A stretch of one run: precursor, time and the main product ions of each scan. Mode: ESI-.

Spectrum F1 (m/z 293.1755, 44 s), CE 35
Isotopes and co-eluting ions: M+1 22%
61.987 120
71.013 68
146.965 56
192.115 58
220.147 398
221.154 999
236.105 799
293.177 283

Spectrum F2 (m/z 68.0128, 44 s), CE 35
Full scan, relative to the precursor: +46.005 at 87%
50.002 411
65.997 35
68.013 999

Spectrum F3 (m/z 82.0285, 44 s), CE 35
64.018 56
65.884 21
65.997 63
66.009 124
66.958 343
76.075 20
78.959 27
82.029 999

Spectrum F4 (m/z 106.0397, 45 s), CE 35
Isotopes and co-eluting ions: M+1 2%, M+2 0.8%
59.995 62
64.018 118
65.013 140
106.040 999

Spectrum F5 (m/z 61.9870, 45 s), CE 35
61.987 999
61.995 173

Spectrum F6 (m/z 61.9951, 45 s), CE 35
61.987 999
61.995 170

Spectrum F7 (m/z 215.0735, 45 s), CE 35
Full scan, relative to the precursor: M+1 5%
64.969 11
65.957 108
66.965 248
92.049 24
93.053 34
138.038 27
139.042 23
142.996 38
144.000 41
144.008 50
147.100 77
149.115 135
158.007 18
159.011 24
171.019 13
215.074 999

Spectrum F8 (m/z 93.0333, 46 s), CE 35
65.013 66
65.038 19
65.997 44
66.017 9
66.034 11
69.980 6
73.010 55
74.990 11
93.033 999

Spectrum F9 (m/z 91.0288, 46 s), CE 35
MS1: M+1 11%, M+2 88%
50.002 203
52.935 9
59.966 16
64.005 8
64.018 40
65.013 21
66.052 8
74.990 137
75.961 28
86.984 8
91.029 999

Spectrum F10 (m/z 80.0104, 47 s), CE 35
54.023 395
61.969 999
62.894 468
63.913 532

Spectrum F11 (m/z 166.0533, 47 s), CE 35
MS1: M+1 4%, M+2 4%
79.956 495
80.964 39
166.053 999

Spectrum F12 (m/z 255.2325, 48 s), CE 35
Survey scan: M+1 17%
255.233 999

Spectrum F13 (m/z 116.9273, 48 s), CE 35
90.008 13
99.925 207
116.927 999

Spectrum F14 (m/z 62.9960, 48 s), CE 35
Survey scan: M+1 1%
60.992 6
62.996 999

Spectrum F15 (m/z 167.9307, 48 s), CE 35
61.987 692
81.952 137
82.953 999

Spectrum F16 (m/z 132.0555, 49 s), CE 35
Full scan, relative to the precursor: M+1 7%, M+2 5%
50.002 56
64.018 73
65.013 154
67.029 695
77.013 55
81.045 168
91.029 999
93.000 70
105.045 386
132.056 810

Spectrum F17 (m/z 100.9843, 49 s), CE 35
56.995 999
58.029 198
60.992 563
74.993 433
84.950 185

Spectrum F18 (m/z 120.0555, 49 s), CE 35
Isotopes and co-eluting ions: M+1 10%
53.041 12
61.987 38
65.013 23
75.083 16
79.029 53
79.956 14
105.032 15
120.056 999

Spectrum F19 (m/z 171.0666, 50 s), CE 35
51.901 41
65.013 408
81.061 38
89.013 239
96.959 284
105.045 252
106.040 90
117.045 57
121.855 48
127.076 99
127.112 92
129.045 96
130.040 269
144.056 455
144.891 45
171.067 999

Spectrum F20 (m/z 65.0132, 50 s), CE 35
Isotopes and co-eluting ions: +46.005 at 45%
63.961 6
64.005 18
64.969 11
65.013 999

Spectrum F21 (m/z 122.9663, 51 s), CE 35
56.995 319
58.029 180
59.984 125
64.018 140
65.013 78
81.045 999
82.029 349
82.040 58
82.953 104
85.019 51
95.013 58
96.044 116

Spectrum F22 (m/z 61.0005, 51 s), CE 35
60.992 999

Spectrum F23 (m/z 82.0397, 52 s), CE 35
58.060 20
64.018 77
65.013 30
65.997 99
66.008 99
66.017 26
66.958 282
82.040 999

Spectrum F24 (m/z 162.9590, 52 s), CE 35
56.995 999
61.987 69
65.013 42
82.040 73
95.060 46
120.056 48
121.051 396
122.966 424
136.051 93
140.977 310
162.959 116

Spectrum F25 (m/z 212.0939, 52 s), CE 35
63.961 450
64.969 999
92.049 254
136.043 215
141.001 421
146.096 355
148.112 589
156.011 196

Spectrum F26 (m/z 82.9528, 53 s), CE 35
66.958 55
82.953 999

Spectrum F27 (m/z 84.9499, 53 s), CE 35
68.955 52
84.950 999

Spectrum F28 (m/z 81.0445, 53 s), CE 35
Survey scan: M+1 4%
64.018 55
65.013 194
81.045 999

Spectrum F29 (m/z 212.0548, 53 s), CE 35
63.961 458
64.969 999
92.049 297
136.043 235
141.001 388
146.097 392
148.112 608
156.012 197

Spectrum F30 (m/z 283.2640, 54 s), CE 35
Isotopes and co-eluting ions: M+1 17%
283.264 999

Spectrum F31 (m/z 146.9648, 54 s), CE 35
61.987 999

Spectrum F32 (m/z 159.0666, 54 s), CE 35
53.023 48
61.987 101
65.013 454
67.029 47
71.937 50
74.993 84
78.918 999
81.044 48
89.013 56
90.008 80
91.029 132
93.053 143
106.040 249
113.096 87
115.075 92
116.024 52
118.040 204
118.941 337
119.048 127
132.056 383
136.952 50
159.067 530

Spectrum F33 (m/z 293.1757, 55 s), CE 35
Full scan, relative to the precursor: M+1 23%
61.987 116
71.013 70
146.965 54
192.115 44
220.147 423
221.154 999
236.105 790
293.178 249

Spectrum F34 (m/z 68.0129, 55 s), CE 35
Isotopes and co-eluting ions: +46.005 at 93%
50.002 324
65.997 32
68.013 999

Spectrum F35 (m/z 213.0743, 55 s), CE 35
63.961 85
64.969 208
65.968 12
66.965 9
92.049 26
93.053 32
136.043 30
137.046 18
141.001 29
142.004 45
147.100 73
148.112 12
149.115 113
156.012 15
157.015 23
213.078 999

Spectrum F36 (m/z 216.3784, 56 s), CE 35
65.920 94
65.957 125
66.965 301
68.942 128
68.964 86
68.969 119
82.040 149
92.049 134
102.862 81
144.008 999
146.097 136
148.113 136
150.119 142
172.023 77
183.187 88

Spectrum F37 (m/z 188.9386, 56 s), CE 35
56.995 999
59.984 165
82.953 600
147.067 52
188.939 947

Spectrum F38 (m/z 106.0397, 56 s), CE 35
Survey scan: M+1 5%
59.995 34
64.018 105
65.013 143
79.029 6
106.040 999

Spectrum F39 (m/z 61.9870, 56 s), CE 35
61.987 999
61.995 199

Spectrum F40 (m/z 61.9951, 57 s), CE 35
61.987 999
61.995 200

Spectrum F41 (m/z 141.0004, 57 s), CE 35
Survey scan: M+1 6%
63.961 371
68.942 51
68.984 48
71.889 57
74.993 999
84.046 48
87.109 58
113.070 68
114.009 65
141.001 216

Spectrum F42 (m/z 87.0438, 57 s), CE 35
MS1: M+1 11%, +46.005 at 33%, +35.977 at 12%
64.410 37
67.591 38
70.723 38
76.190 41
87.044 999

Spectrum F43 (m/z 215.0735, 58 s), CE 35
64.969 10
65.957 104
66.965 224
92.049 28
93.053 43
138.038 30
139.042 21
142.996 36
144.000 49
144.008 47
147.100 90
149.115 140
158.007 16
159.011 25
171.019 13
215.074 999

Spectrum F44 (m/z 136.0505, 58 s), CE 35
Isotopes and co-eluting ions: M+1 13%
63.961 421
65.013 319
77.013 360
95.975 256
96.031 313
109.039 322
118.040 353
136.050 999

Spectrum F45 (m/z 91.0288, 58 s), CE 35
50.002 227
59.966 19
64.018 56
65.013 17
74.990 173
75.961 31
85.940 11
91.029 999

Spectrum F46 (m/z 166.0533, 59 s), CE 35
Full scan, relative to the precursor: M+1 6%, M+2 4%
79.956 469
80.964 36
166.053 999

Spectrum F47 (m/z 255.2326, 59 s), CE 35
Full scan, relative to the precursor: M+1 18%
255.233 999

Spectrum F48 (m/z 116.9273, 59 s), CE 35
90.009 14
99.925 204
116.927 999

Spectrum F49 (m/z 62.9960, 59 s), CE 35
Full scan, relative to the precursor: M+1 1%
60.992 5
62.996 999

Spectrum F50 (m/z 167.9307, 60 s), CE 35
61.987 763
81.952 146
82.953 999
167.931 40

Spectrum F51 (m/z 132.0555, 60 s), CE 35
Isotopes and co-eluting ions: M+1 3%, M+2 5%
64.018 62
65.013 164
67.029 658
77.013 43
81.044 181
90.034 41
91.029 999
105.045 313
132.056 869

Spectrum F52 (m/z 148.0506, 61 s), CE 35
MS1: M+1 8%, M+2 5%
65.013 307
65.997 156
66.030 125
92.049 459
106.036 120
106.040 411
146.097 556
148.051 999

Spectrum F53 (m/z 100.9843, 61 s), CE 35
56.995 999
58.029 228
60.992 439
74.993 517

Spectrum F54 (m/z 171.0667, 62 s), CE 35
65.013 298
81.045 49
89.013 224
96.959 281
105.045 218
106.040 40
120.918 32
127.076 78
129.045 97
130.040 185
144.056 412
171.067 999

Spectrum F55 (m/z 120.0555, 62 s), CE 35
61.987 16
65.013 18
74.886 18
79.029 36
86.083 12
99.047 14
105.032 16
120.056 999

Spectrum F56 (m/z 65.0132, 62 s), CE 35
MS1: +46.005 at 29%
64.006 22
64.969 12
65.013 999

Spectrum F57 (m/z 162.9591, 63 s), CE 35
56.995 999
61.987 50
82.040 45
121.051 215
122.966 396
136.050 44
140.977 284
162.959 112

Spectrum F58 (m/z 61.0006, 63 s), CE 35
60.992 999

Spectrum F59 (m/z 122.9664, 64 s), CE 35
54.026 56
56.995 327
58.029 152
59.984 116
62.030 58
64.018 109
65.013 133
75.067 61
81.045 999
82.029 312
82.953 129
95.060 95
96.044 79

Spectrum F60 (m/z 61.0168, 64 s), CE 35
60.992 999

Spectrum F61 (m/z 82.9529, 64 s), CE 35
66.958 57
82.953 999

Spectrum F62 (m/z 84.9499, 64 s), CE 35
68.955 51
84.950 999

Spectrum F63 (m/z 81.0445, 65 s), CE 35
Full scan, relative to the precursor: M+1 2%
64.018 51
65.013 192
81.045 999

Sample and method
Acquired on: Q Exactive
Sample: treatment: 13C7,15N-labelled homarine; time: 0 hours; dose: 90 nM; setting: Puget Sound seawater, 8 m depth, summer; latitude and longitude as deposited: 48.15 N, 123.01 W; method: HILIC negative mode DDA; material: marine particulate matter on filter
Project: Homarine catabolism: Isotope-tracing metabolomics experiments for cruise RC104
